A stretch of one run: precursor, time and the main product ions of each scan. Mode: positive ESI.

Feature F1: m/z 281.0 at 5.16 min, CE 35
m/e | abundance
235.1 | 531
237.1 | 755
239.8 | 10000
245.1 | 393
253.0 | 544
257.7 | 1092
263.1 | 676

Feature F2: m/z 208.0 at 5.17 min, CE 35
m/e | abundance
148.1 | 640
152.1 | 787
162.1 | 562
164.0 | 313
167.1 | 10000
180.3 | 881
184.9 | 1682
186.9 | 454
190.1 | 1924
196.3 | 484
199.3 | 380

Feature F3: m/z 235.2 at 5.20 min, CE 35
m/e | abundance
86.1 | 10000

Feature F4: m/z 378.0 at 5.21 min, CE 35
m/e | abundance
310.0 | 10000

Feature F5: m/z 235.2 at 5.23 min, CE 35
m/e | abundance
86.1 | 10000

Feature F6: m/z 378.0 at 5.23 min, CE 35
m/e | abundance
310.0 | 10000

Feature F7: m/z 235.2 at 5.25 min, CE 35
m/e | abundance
86.1 | 10000

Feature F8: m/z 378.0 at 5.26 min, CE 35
m/e | abundance
310.0 | 10000

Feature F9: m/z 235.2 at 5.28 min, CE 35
m/e | abundance
86.1 | 10000

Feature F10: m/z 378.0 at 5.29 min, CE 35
m/e | abundance
310.0 | 10000

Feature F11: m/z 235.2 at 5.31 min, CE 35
m/e | abundance
86.1 | 10000

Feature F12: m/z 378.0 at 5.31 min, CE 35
m/e | abundance
310.0 | 10000

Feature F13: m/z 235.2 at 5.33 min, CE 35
m/e | abundance
86.1 | 10000

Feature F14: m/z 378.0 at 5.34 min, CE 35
m/e | abundance
310.0 | 10000

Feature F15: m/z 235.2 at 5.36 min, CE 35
m/e | abundance
86.1 | 10000

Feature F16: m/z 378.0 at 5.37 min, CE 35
m/e | abundance
310.0 | 10000

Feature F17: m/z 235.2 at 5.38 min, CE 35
m/e | abundance
86.1 | 10000

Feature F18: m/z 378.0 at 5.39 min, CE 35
m/e | abundance
310.0 | 10000

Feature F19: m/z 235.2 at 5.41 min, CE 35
m/e | abundance
86.1 | 10000

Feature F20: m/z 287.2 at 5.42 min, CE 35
m/e | abundance
212.9 | 10000
243.0 | 647
269.4 | 369

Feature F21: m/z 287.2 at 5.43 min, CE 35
m/e | abundance
212.9 | 10000
224.9 | 325

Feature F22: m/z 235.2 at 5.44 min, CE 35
m/e | abundance
86.1 | 10000

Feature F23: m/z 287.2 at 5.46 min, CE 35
m/e | abundance
212.9 | 10000
243.1 | 552
259.5 | 563

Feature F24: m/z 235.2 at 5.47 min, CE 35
m/e | abundance
86.1 | 10000

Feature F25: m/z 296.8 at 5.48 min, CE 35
m/e | abundance
212.9 | 10000

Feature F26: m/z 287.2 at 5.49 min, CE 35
m/e | abundance
212.9 | 10000

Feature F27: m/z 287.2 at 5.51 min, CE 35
m/e | abundance
186.2 | 825
187.0 | 491
212.9 | 10000
225.0 | 730
269.1 | 490

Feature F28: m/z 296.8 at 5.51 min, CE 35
m/e | abundance
212.8 | 10000

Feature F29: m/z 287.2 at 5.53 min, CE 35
m/e | abundance
169.1 | 334
185.1 | 1577
186.3 | 2573
212.9 | 10000
218.8 | 453
225.1 | 313
241.1 | 345
243.0 | 372
269.2 | 1061

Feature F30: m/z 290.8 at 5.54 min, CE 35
m/e | abundance
206.9 | 10000

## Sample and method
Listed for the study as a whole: Glycyrrhiza glabra, Glycyrrhiza pallidiflora, Glycyrrhiza uralensis
Instrument: LTQ-FT (Thermo Fisher Scientific)
Run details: organism: Glycyrrhiza uralensis; isolate: KDRI2022_SE34_GU0001; tissue: leaf
Data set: Comparison of leaf metabolits among Glycyrrhiza species
Accession: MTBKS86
